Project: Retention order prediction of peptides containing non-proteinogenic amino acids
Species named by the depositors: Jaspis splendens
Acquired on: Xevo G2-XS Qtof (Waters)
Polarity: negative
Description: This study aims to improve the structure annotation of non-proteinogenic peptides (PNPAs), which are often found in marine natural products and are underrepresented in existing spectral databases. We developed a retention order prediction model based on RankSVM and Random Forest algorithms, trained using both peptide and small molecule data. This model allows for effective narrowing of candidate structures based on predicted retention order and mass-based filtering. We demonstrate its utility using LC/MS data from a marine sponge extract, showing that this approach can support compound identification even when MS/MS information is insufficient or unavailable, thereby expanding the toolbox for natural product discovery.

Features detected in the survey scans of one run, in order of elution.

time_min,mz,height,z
11.48,637.162,4.6e2,-
11.48,201.866,3.1e2,-
11.48,253.049,6.2e2,-
11.48,202.854,3.7e2,-
11.49,299.021,4.1e2,-
11.49,383.706,2.6e2,-
11.50,199.851,7.2e2,-
11.50,178.998,4.4e2,1
11.50,329.026,3.2e2,-
11.50,637.182,3.2e2,-
11.50,102.933,4.2e2,-
11.51,182.986,3.6e2,-
11.51,255.068,2.6e2,-
11.51,98.938,4.0e2,-
11.51,329.045,3.7e2,-
11.51,98.941,2.9e2,-
11.52,329.032,3.9e2,-
11.52,637.157,2.9e2,-
11.52,151.004,2.7e2,-
11.52,144.932,3.4e2,-
11.52,299.032,3.1e2,-
11.53,178.999,4.4e2,-
11.53,228.847,2.8e2,-
11.53,117.925,2.8e2,-
11.53,202.860,2.6e2,-
11.53,184.857,2.8e2,-
11.54,182.989,2.6e2,-
11.54,99.928,7.0e2,-
11.54,115.918,7.2e2,-
11.54,116.935,5.1e2,-
11.55,145.923,3.0e2,-
11.55,184.862,7.0e2,-
11.55,383.708,6.7e2,-
11.55,253.055,6.2e2,-
11.55,216.856,2.9e2,-
11.55,637.148,3.5e2,-
11.55,99.933,3.4e2,-
11.56,101.939,5.5e2,-
11.56,299.023,4.5e2,1
11.56,198.865,3.0e2,-
11.56,177.025,2.6e2,-
11.56,253.048,4.3e2,-
11.56,98.939,4.4e2,-
11.57,399.700,2.6e2,1
11.57,383.704,4.0e2,-
11.57,199.849,6.6e2,-
11.58,228.864,2.7e2,-
11.58,199.859,3.1e2,-
11.58,325.183,3.0e2,-
11.59,299.025,4.3e2,-
11.59,329.033,2.9e2,-
11.59,383.710,2.7e2,-
11.59,99.921,3.1e2,-
11.59,216.860,3.0e2,-
11.59,637.157,3.3e2,1
11.59,115.926,5.5e2,-
11.59,253.048,5.0e2,-
11.60,713.186,4.3e2,-
11.60,347.041,4.2e2,-
11.60,99.932,3.0e2,-
11.60,228.853,4.2e2,-
11.61,485.286,2.8e2,-
11.61,101.941,2.9e2,-
11.61,184.868,6.6e2,-
11.61,179.007,3.4e2,-
11.61,399.702,3.4e2,-
11.61,182.987,2.9e2,-
11.62,184.860,5.2e2,-
11.62,383.706,4.0e2,1
11.62,178.994,2.9e2,-
11.62,202.859,4.1e2,-
11.63,202.855,3.3e2,-
11.63,216.859,2.7e2,-
11.63,228.853,4.0e2,-
11.63,182.990,3.0e2,-
11.63,228.856,2.7e2,-
11.64,101.938,4.9e2,-
11.64,299.020,3.7e2,-
11.64,198.864,3.8e2,-
11.65,199.860,4.9e2,-
11.65,115.931,2.7e2,-
11.65,253.057,5.1e2,-
11.65,102.931,2.8e2,-
11.65,383.713,3.7e2,-
11.65,184.864,6.7e2,-
11.66,98.940,4.1e2,-
11.66,199.855,4.6e2,-
11.66,329.039,2.6e2,-
11.66,325.183,5.2e2,-
11.66,178.999,4.5e2,-
11.66,299.025,4.3e2,-
11.66,99.929,6.9e2,-
11.67,102.935,4.0e2,-
11.68,202.859,4.4e2,-
11.68,253.047,3.6e2,-
11.68,99.931,4.8e2,-
11.68,98.939,4.5e2,-
11.68,184.869,6.2e2,-
11.68,201.868,5.8e2,-
11.68,713.184,4.5e2,-
11.68,347.041,3.3e2,-
11.69,228.862,3.1e2,-
11.69,253.051,5.4e2,-
11.69,199.854,7.0e2,-
11.69,637.150,3.0e2,-
11.69,383.707,4.6e2,-
11.69,228.851,3.4e2,-
11.70,202.865,3.1e2,-
11.70,299.023,4.0e2,-
11.70,198.867,3.6e2,-
11.70,102.930,3.3e2,-
11.70,182.990,3.7e2,-
11.70,347.038,2.9e2,-
11.71,325.187,4.4e2,-
11.71,329.032,4.0e2,-
11.71,202.854,3.4e2,-
11.72,102.934,3.5e2,-
11.72,228.858,2.9e2,-
11.72,202.858,4.3e2,-
11.72,343.019,3.1e2,-
11.73,102.938,2.8e2,-
11.73,178.998,4.1e2,-
11.73,383.711,3.3e2,-
11.73,253.045,3.3e2,-
11.74,253.055,4.7e2,-
11.74,637.157,2.7e2,-
11.74,98.937,2.9e2,-
11.74,182.990,3.1e2,-
11.74,144.937,2.9e2,-
11.74,301.038,2.9e2,-
11.75,115.918,6.9e2,-
11.75,184.867,6.3e2,1
11.75,383.707,4.9e2,-
11.75,199.852,6.0e2,-
11.75,112.986,3.5e2,-
11.75,491.286,5.5e2,-
11.75,714.209,3.5e2,-
11.76,325.182,4.9e2,-
11.76,228.861,3.4e2,-
11.76,491.278,4.1e2,-
11.77,201.856,6.6e2,-
11.77,198.866,4.8e2,-
11.77,145.923,2.6e2,-
11.77,329.031,4.8e2,-
11.77,491.284,4.0e2,1
11.77,199.852,7.3e2,-
11.78,485.288,3.1e2,-
11.78,492.295,3.0e2,-
11.78,299.014,4.0e2,-
11.78,179.001,3.8e2,-
11.78,202.861,3.7e2,-
11.78,637.169,3.4e2,-
11.78,713.181,2.8e2,-
11.79,228.851,4.3e2,-
11.79,198.870,3.3e2,-
11.79,383.702,2.8e2,-
11.79,325.180,3.9e2,-
11.79,347.048,3.4e2,-
11.79,347.041,3.0e2,-
11.79,182.993,2.9e2,-
11.79,343.013,2.6e2,-
11.80,329.029,4.1e2,-
11.80,198.866,4.9e2,-
11.80,102.931,3.7e2,-
11.80,185.864,2.6e2,-
11.80,253.058,6.1e2,-
11.80,383.710,4.0e2,-
11.80,117.927,3.1e2,-
11.81,117.932,2.7e2,-
11.81,182.986,3.3e2,-
11.81,99.919,3.0e2,-
11.81,199.855,7.2e2,-
11.81,178.999,6.0e2,-
11.81,202.854,3.6e2,-
11.81,198.858,2.8e2,-
11.82,184.864,7.0e2,-
11.82,102.937,4.7e2,-
11.82,101.938,5.5e2,-
11.82,637.160,3.2e2,-
11.82,228.858,3.3e2,-
11.82,347.037,2.7e2,-
11.83,199.852,5.4e2,-
11.83,329.033,3.6e2,-
11.83,299.018,6.3e2,-
11.83,112.986,5.1e2,-
11.83,713.182,3.7e2,-
11.83,182.995,2.9e2,-
11.83,184.871,4.2e2,-
11.83,485.292,3.4e2,-
11.83,637.151,3.3e2,-
11.83,198.866,3.5e2,-
11.84,383.703,3.3e2,-
11.84,301.034,2.7e2,-
11.84,98.940,3.8e2,-
11.84,383.712,3.1e2,-
11.84,228.863,2.6e2,-
11.84,347.043,3.7e2,-
11.84,299.022,3.1e2,-
11.85,713.197,2.9e2,-
11.85,201.872,2.7e2,-
11.85,115.930,2.8e2,-
11.85,637.142,2.7e2,-
11.85,201.862,7.3e2,-
11.85,101.944,3.4e2,-
11.86,99.934,2.6e2,-
11.86,202.854,3.0e2,-
11.86,202.868,2.8e2,-
11.87,637.159,4.9e2,1
11.87,144.932,3.6e2,-
11.87,713.191,3.4e2,1
11.87,201.861,6.9e2,-
11.87,101.939,4.6e2,-
11.87,198.872,4.1e2,-
11.87,182.988,2.6e2,-
11.87,347.036,3.1e2,-
11.87,145.922,2.6e2,-
11.88,144.921,6.8e2,-
11.88,199.851,5.0e2,-
11.88,383.697,2.9e2,-
11.88,637.149,3.5e2,1
11.88,339.204,2.6e2,-
11.88,713.200,2.6e2,-
11.89,112.982,3.0e2,-
11.89,202.856,3.0e2,-
11.89,253.061,3.5e2,-
11.89,301.029,2.8e2,-
11.89,184.863,5.8e2,-
11.89,485.283,3.1e2,-
11.90,299.023,3.7e2,-
11.90,179.003,3.7e2,-
11.90,383.711,3.2e2,-
11.90,329.031,2.8e2,-
11.90,182.987,2.8e2,-
11.91,102.933,3.2e2,-
11.91,198.866,4.2e2,-
11.91,253.055,6.1e2,-
11.91,299.026,4.3e2,-
11.91,253.051,5.1e2,-
11.91,102.937,4.1e2,-
11.91,182.995,3.1e2,-
11.92,301.038,3.1e2,-
11.93,199.848,5.0e2,-
11.93,228.855,4.1e2,-
11.93,117.926,2.6e2,-
11.93,383.709,3.9e2,-
11.93,178.997,3.1e2,-
11.94,98.939,3.7e2,-
11.94,253.051,4.6e2,-
11.94,102.932,4.6e2,-
11.94,202.858,3.5e2,-
11.94,98.936,2.6e2,-
11.94,115.929,3.2e2,-
11.94,339.198,3.6e2,-
11.94,199.851,5.0e2,-
11.94,713.190,3.4e2,1
11.96,253.046,3.1e2,-
11.96,101.943,2.8e2,-
11.97,329.036,4.3e2,-
11.97,216.857,2.6e2,-
11.97,299.026,4.1e2,-
11.97,637.160,3.7e2,1
11.98,116.922,4.3e2,-
11.98,383.720,2.7e2,-
11.98,99.924,6.6e2,-
11.99,179.001,4.4e2,-
11.99,925.251,3.2e2,-
11.99,184.868,3.1e2,-
11.99,713.209,3.0e2,-
11.99,347.039,2.7e2,1
11.99,253.052,4.0e2,-
11.99,713.184,3.4e2,-
11.99,182.988,2.7e2,-
11.99,347.047,2.7e2,-
12.00,198.866,4.9e2,-
12.00,98.941,4.3e2,-
12.00,293.179,2.8e2,-
12.00,184.861,4.9e2,-
12.00,144.934,2.9e2,-
12.00,178.995,2.9e2,-
12.01,199.852,5.4e2,-
12.01,112.990,3.5e2,-
12.01,339.199,2.8e2,-
12.01,184.866,6.6e2,-
12.01,184.870,4.7e2,-
12.01,228.852,2.9e2,-
12.02,202.862,3.9e2,-
12.02,253.047,5.7e2,-
12.02,301.044,3.2e2,-
12.02,637.151,3.7e2,1
12.02,347.046,2.8e2,-
12.03,101.940,4.4e2,-
12.03,198.863,3.4e2,-
12.03,144.931,5.3e2,-
12.03,102.933,3.8e2,-
12.03,98.937,3.6e2,-
12.03,112.981,2.7e2,-
12.04,329.033,4.3e2,-
12.04,184.858,3.7e2,-
12.05,144.929,5.9e2,1
12.05,99.931,4.9e2,-
12.05,112.986,4.2e2,-
12.05,228.855,4.7e2,-
12.05,713.188,5.1e2,-
12.05,637.149,4.6e2,-
12.05,102.933,4.1e2,-
12.05,253.055,4.1e2,-
12.05,201.850,3.2e2,-
12.05,198.863,4.3e2,-
12.05,198.867,4.1e2,-
12.06,101.930,5.7e2,-
12.06,182.991,3.1e2,-
12.06,299.021,5.4e2,-
12.06,713.177,3.4e2,-
12.06,343.005,2.7e2,-
12.07,184.870,4.9e2,-
12.07,339.199,4.7e2,-
12.07,347.037,3.3e2,-
12.07,383.705,3.3e2,-
12.07,384.714,2.6e2,-
12.07,199.853,5.9e2,-
12.07,98.938,2.9e2,-
12.07,145.927,2.8e2,-
12.08,144.934,4.8e2,-
12.08,399.712,2.6e2,-
12.08,182.991,2.9e2,-
12.08,117.928,3.5e2,-
12.08,637.160,3.3e2,1
12.08,347.047,2.9e2,-
12.09,99.923,5.7e2,-
12.09,98.941,3.7e2,-
12.09,714.186,2.7e2,1
12.09,383.709,4.3e2,-
12.09,299.015,3.6e2,-
12.09,112.982,2.8e2,-
12.10,184.861,4.5e2,-
12.11,329.034,4.7e2,-
12.11,198.862,3.4e2,-
12.11,383.719,2.6e2,-
12.11,98.938,3.5e2,-
12.11,301.035,2.6e2,-
12.11,347.041,2.7e2,-
12.11,182.985,2.6e2,-
12.11,485.286,2.9e2,-
12.12,198.867,5.0e2,-
12.12,179.002,3.0e2,-
12.12,184.865,6.5e2,-
12.12,202.860,4.7e2,-
12.12,102.935,2.9e2,-
12.13,253.052,5.4e2,-
12.13,713.181,3.8e2,-
12.13,151.008,2.7e2,-
12.13,713.194,3.3e2,1
12.14,112.986,4.7e2,-
12.14,184.862,4.3e2,-
12.14,145.925,2.8e2,-
12.14,325.193,7.2e2,-
12.14,199.851,4.5e2,-
12.14,519.324,4.0e2,1
12.14,329.031,3.0e2,-
12.15,182.990,3.0e2,-
12.15,293.179,3.4e2,-
12.15,253.049,4.0e2,-
12.15,201.862,6.2e2,-
12.15,347.045,5.3e2,-
12.15,178.998,3.0e2,-
12.16,98.941,3.3e2,-
12.16,228.855,2.8e2,-
12.16,101.930,7.1e2,-
12.16,637.156,3.6e2,1
12.16,202.856,2.8e2,-
12.16,198.869,2.6e2,-
12.17,299.023,4.8e2,-
12.17,519.318,3.7e2,-
12.17,112.983,3.4e2,-
12.17,99.923,7.2e2,-
12.17,713.174,3.9e2,-
12.17,299.015,3.8e2,-
12.17,201.854,4.9e2,-
12.17,98.937,2.8e2,-
12.17,228.861,2.8e2,-
12.18,117.928,2.8e2,-
12.18,102.936,3.7e2,-
12.18,184.874,2.7e2,-
12.18,326.189,3.4e2,-
12.18,202.865,2.6e2,-
12.19,383.704,3.0e2,-
12.19,638.156,3.0e2,-
12.19,198.861,3.0e2,-
12.19,199.850,4.2e2,-
12.19,179.001,4.1e2,-
12.19,519.314,3.5e2,-
12.19,347.039,2.8e2,1
12.20,102.933,4.5e2,-
12.20,713.180,3.1e2,-
12.20,101.938,4.8e2,-
12.20,347.045,3.4e2,-
12.20,198.867,2.6e2,-
12.20,228.853,2.7e2,-
12.20,253.054,5.1e2,-
12.21,637.171,2.9e2,-
